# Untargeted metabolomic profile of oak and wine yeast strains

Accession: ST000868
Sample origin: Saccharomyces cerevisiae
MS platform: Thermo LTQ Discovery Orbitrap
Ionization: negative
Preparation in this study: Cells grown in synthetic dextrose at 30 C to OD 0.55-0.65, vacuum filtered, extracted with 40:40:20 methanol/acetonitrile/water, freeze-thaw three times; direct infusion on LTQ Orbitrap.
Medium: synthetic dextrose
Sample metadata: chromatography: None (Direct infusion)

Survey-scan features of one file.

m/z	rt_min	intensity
195.792	0.06	3.6e4
367.106	0.07	1.1e6
366.110	0.07	2.4e5
168.028	0.07	2.1e5
337.206	0.07	1.9e5
359.120	0.07	1.6e5
118.943	0.07	1.4e5
325.126	0.07	1.4e5
381.232	0.07	1.1e5
425.259	0.07	7.1e4
212.945	0.07	6.7e4
196.900	0.07	5.7e4
399.750	0.07	4.3e4
96.961	0.08	1.1e7
307.195	0.08	1.2e6
178.964	0.08	2.6e5
299.006	0.08	2.0e5
323.190	0.08	1.4e5
328.059	0.08	9.6e4
360.971	0.08	9.5e4
418.955	0.08	6.9e4
173.105	0.08	6.2e4
260.874	0.08	6.1e4
276.848	0.08	5.9e4
775.466	0.08	4.2e4
293.180	0.09	8.7e5
279.164	0.09	6.6e5
265.149	0.09	4.3e5
216.919	0.09	3.2e5
111.009	0.09	2.2e5
379.070	0.09	1.9e5
238.892	0.09	1.6e5
393.085	0.09	1.2e5
143.047	0.09	1.2e5
174.938	0.09	1.0e5
265.012	0.09	7.2e4
216.929	0.09	5.7e4
358.842	0.09	5.0e4
251.097	0.09	4.9e4
178.973	0.09	4.2e4
284.013	0.09	4.2e4
677.498	0.09	4.1e4
87.512	0.09	1.8e4
404.045	0.10	1.7e5
265.996	0.10	9.5e4
156.927	0.10	6.5e4
289.033	0.10	5.9e4
411.243	0.10	5.2e4
353.201	0.10	5.8e4
218.915	0.10	5.4e4
96.961	0.11	1.8e7
336.860	0.11	2.8e5
238.985	0.11	8.7e4
309.175	0.11	7.5e4
456.809	0.11	5.3e4
458.939	0.11	4.5e4
369.041	0.11	3.3e4
254.079	0.11	3.1e4
216.910	0.12	2.8e6
196.924	0.12	5.0e5
218.906	0.12	2.4e5
338.989	0.12	2.2e5
259.023	0.12	2.0e5
325.185	0.12	1.3e5
241.218	0.12	9.4e4
190.964	0.12	8.5e4
118.981	0.12	8.5e4
81.954	0.12	8.0e4
254.904	0.12	6.5e4
266.152	0.12	5.7e4
338.856	0.12	4.5e4
194.928	0.13	6.0e6
79.958	0.13	2.5e6
227.202	0.13	2.0e6
352.834	0.13	3.9e5
271.229	0.13	2.9e5
199.171	0.13	2.5e5
314.878	0.13	1.6e5
59.014	0.13	1.4e5
116.072	0.13	8.6e4
87.009	0.13	8.2e4
118.052	0.13	7.9e4
450.801	0.13	5.7e4
486.014	0.13	4.6e4
217.909	0.13	4.5e4
282.954	0.13	3.8e4
164.072	0.13	3.0e4
102.028	0.13	2.3e4
98.956	0.14	7.9e5
253.218	0.14	7.4e5
89.025	0.14	4.2e5
171.140	0.14	3.4e5
330.851	0.14	1.6e5
143.108	0.14	9.8e4
88.041	0.14	8.7e4
130.088	0.14	8.1e4
195.927	0.14	6.7e4
234.884	0.14	6.4e4
180.060	0.14	3.3e4
419.998	0.14	2.7e4
